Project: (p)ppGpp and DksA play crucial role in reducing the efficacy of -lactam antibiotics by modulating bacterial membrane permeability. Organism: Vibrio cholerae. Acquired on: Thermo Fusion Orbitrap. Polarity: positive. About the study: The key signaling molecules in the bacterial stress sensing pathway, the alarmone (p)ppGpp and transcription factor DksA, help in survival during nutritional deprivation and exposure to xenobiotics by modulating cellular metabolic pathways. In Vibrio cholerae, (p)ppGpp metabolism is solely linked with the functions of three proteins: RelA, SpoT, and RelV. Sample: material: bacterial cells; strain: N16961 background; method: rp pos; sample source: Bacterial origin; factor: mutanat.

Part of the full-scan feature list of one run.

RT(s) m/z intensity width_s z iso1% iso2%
8 183.1015 7.5e3 9 - - -
8 302.1445 3.2e3 14 - - -
10 241.1799 3.7e3 21 - - -
10 104.0788 3.3e3 19 - - -
10 151.9746 3.0e3 7 - - -
11 258.2509 4.6e3 25 - - -
11 341.2663 2.8e3 9 - - -
13 251.2007 5.0e3 19 - - -
13 207.2108 4.0e3 18 - - -
13 250.2013 3.6e3 18 - - -
13 161.9696 3.2e3 9 - - -
13 306.2429 2.8e3 19 - - -
15 183.1014 7.7e3 7 - - -
15 115.0386 4.0e3 7 - - -
15 229.1798 3.4e3 19 - - -
17 520.1388 4.7e3 14 - - -
17 203.1431 4.1e3 18 - - -
17 81.0449 3.7e3 21 - - -
17 149.0122 3.0e3 14 - - -
17 111.0554 2.9e3 12 - - -
19 129.0547 5.6e3 23 - - -
19 128.1071 4.2e3 18 - - -
19 118.0945 3.4e3 14 - - -
19 392.2878 3.2e3 12 - - -
20 136.1203 3.7e3 11 - - -
20 116.0166 3.1e3 14 - - -
20 301.0585 2.9e3 16 - - -
20 113.9638 2.6e3 12 - - -
22 115.0386 4.3e3 7 - - -
22 96.0890 2.9e3 23 - - -
22 300.2614 2.8e3 7 - - -
22 216.9955 2.5e3 14 - - -
24 176.9845 3.2e3 16 - - -
26 449.1217 6.0e3 19 - - -
26 142.1308 3.3e3 14 - - -
27 183.1013 8.8e3 14 - - -
27 187.0965 4.9e3 25 - - -
29 223.1604 6.3e3 19 - - -
31 145.0346 4.5e4 7 - - -
31 146.1652 2.1e4 7 - - -
31 166.9862 1.7e4 5 - - -
31 135.9454 4.5e3 25 - - -
33 165.0244 4.4e4 5 - - -
33 125.9863 3.5e4 5 - - -
36 175.1092 3.9e4 12 - - -
36 301.1410 3.8e4 12 - - -
36 441.2975 3.5e4 9 - - -
36 185.1148 2.6e4 9 - - -
38 313.2139 4.2e4 5 - - -
42 195.0029 3.5e4 7 - - -
43 118.0864 4.4e4 5 - - -
43 449.1156 3.5e4 7 - - -
43 87.0442 1.9e4 99 - - -
43 203.0855 1.0e4 11 - - -
43 225.0159 8.9e3 9 - - -
45 173.0421 3.2e4 5 - - -
45 246.1812 1.9e4 7 - - -
45 589.0445 8.3e3 11 - - -
45 146.0812 8.1e3 19 - - -
47 630.0709 4.7e4 9 1 17 -
47 320.1453 3.4e4 7 - - -
47 485.0643 2.6e4 9 - - -
47 251.1424 1.7e4 7 - - -
47 207.0976 1.7e4 7 - - -
47 405.0096 1.6e4 14 - - -
47 652.0527 1.0e4 11 - - -
47 191.1026 1.0e4 7 - - -
47 123.0805 6.1e3 28 - - -
49 428.0368 4.7e4 11 - - -
49 127.0391 4.4e4 7 - - -
49 145.0496 4.2e4 7 - - -
49 348.0704 4.0e4 7 - - -
49 427.0764 3.5e4 7 - - -
49 522.2030 3.3e4 7 - - -
49 620.1002 3.0e4 7 - - -
49 260.1969 2.9e4 7 - - -
49 423.0642 2.9e4 9 - - -
49 765.2061 2.9e4 5 - - -
49 97.0285 2.8e4 9 - - -
49 276.1191 2.5e4 9 - - -
49 469.0708 2.4e4 5 - - -
49 345.2629 2.4e4 7 - - -
49 429.0892 2.3e4 60 - - -
49 248.1242 2.2e4 7 - - -
49 684.2559 2.1e4 7 - - -
49 163.0602 2.0e4 7 - - -
49 85.0286 1.9e4 9 - - -
49 275.1351 1.7e4 9 - - -
49 173.0921 1.1e4 7 - - -
49 206.1022 8.9e3 11 - - -
49 213.0159 8.0e3 16 - - -
50 346.0411 4.3e4 9 - - -
50 851.2639 2.2e4 7 - - -
50 259.0926 9.6e3 11 - - -
50 128.0707 6.8e3 85 - - -
50 171.1016 6.7e3 64 - - -
52 582.0612 2.3e4 12 - - -
52 277.2649 9.0e3 41 - - -
54 178.9927 4.7e4 11 - - -
54 217.0320 1.2e4 9 - - -
54 237.0793 1.1e4 48 - - -
54 190.9863 5.9e3 9 - - -
54 299.0852 4.3e3 12 - - -
56 125.0384 1.8e4 37 - - -
56 334.9963 1.5e4 9 - - -
56 374.2034 1.5e4 11 - - -
56 204.9923 1.4e4 9 - - -
56 362.9853 1.2e4 57 - - -
56 234.9537 1.0e4 11 - - -
56 120.9662 6.6e3 9 - - -
56 72.0446 5.6e3 28 - - -
56 468.1022 5.2e3 9 - - -
58 218.9813 3.5e4 11 - - -
58 293.0084 2.4e4 9 - - -
58 170.0424 1.3e4 11 - - -
58 203.0036 1.2e4 9 - - -
58 119.0855 1.1e4 21 - - -
58 208.1777 6.4e3 9 - - -
59 167.0914 3.4e4 12 - - -
59 306.9973 2.7e4 9 - - -
59 322.9928 1.9e4 64 - - -
59 343.1266 1.2e4 11 - - -
59 233.9458 1.1e4 9 - - -
59 205.0473 1.1e4 12 - - -
59 481.0468 8.6e3 7 - - -
59 174.0874 8.4e3 11 - - -
59 310.2603 8.0e3 16 - - -
59 322.9697 7.5e3 7 - - -
59 195.1380 5.4e3 204 - - -
59 165.1638 4.7e3 78 - - -
59 163.1482 4.6e3 9 - - -
59 280.0967 4.2e3 18 - - -
59 161.0962 4.1e3 11 - - -
61 219.0976 2.9e4 9 - - -
61 341.0034 1.6e4 71 - - -
61 369.0071 9.0e3 14 - - -
61 175.1482 3.7e3 9 - - -
61 256.1600 3.4e3 12 - - -
61 270.2510 3.3e3 18 - - -
63 484.2016 4.0e4 7 - - -
63 162.9737 3.7e4 9 - - -
63 80.0208 2.9e4 9 - - -
63 240.9876 2.3e4 7 - - -
63 233.1571 1.7e4 11 - - -
63 180.9842 1.5e4 11 - - -
63 256.9600 9.8e3 7 - - -
63 336.1952 9.8e3 9 - - -
63 209.9644 7.4e3 7 - - -
63 295.2303 6.0e3 11 - - -
63 181.9873 5.2e3 71 - - -
63 372.3191 4.2e3 12 - - -
65 432.1590 1.8e4 9 - - -
65 194.9903 1.4e4 9 - - -
65 178.9460 1.3e4 9 - - -
65 260.1969 1.3e4 9 - - -
65 192.1053 9.3e3 9 - - -
65 282.0488 7.4e3 12 - - -
65 322.1069 6.7e3 7 - - -
65 217.1071 5.7e3 16 - - -
65 430.0886 4.6e3 14 - - -
66 392.3372 2.7e4 7 - - -
66 246.1272 1.8e4 14 - - -
66 378.3216 1.3e4 7 - - -
66 129.1024 9.7e3 12 - - -
66 79.0302 8.4e3 7 - - -
66 392.0344 6.4e3 18 - - -
66 191.1795 4.0e3 81 - - -
68 146.0925 1.2e4 7 - - -
68 991.3347 1.2e4 7 - - -
68 130.0864 1.1e4 14 - - -
68 130.9653 1.1e4 34 - - -
68 404.3009 8.4e3 7 - - -
68 245.0901 3.9e3 11 - - -
70 266.0748 4.3e4 16 - - -
70 373.1054 3.0e4 28 - - -
70 189.0870 2.8e4 12 - - -
70 417.1243 2.5e4 7 - - -
70 148.0969 2.4e4 9 - - -
70 695.1335 1.9e4 7 - - -
70 217.1296 1.8e4 12 - - -
70 245.0768 1.2e4 11 - - -
70 499.1202 1.1e4 7 - - -
70 141.0910 1.0e4 34 - - -
70 711.1287 1.0e4 9 - - -
70 259.0926 1.0e4 7 - - -
70 301.1507 9.6e3 14 - - -
70 460.2404 9.5e3 9 - - -
70 274.1875 7.8e3 9 - - -
70 390.1373 6.0e3 11 - - -
70 240.1707 5.9e3 11 - - -
70 468.0295 5.2e3 16 - - -
70 192.1594 4.5e3 11 - - -
72 190.0126 3.4e4 9 - - -
72 217.0819 2.6e4 12 - - -
72 386.0473 2.1e4 11 - - -
72 196.9870 1.9e4 7 - - -
72 212.9594 1.4e4 7 - - -
72 267.0588 1.3e4 11 - - -
72 504.0614 1.2e4 9 - - -
72 285.0411 1.0e4 7 - - -
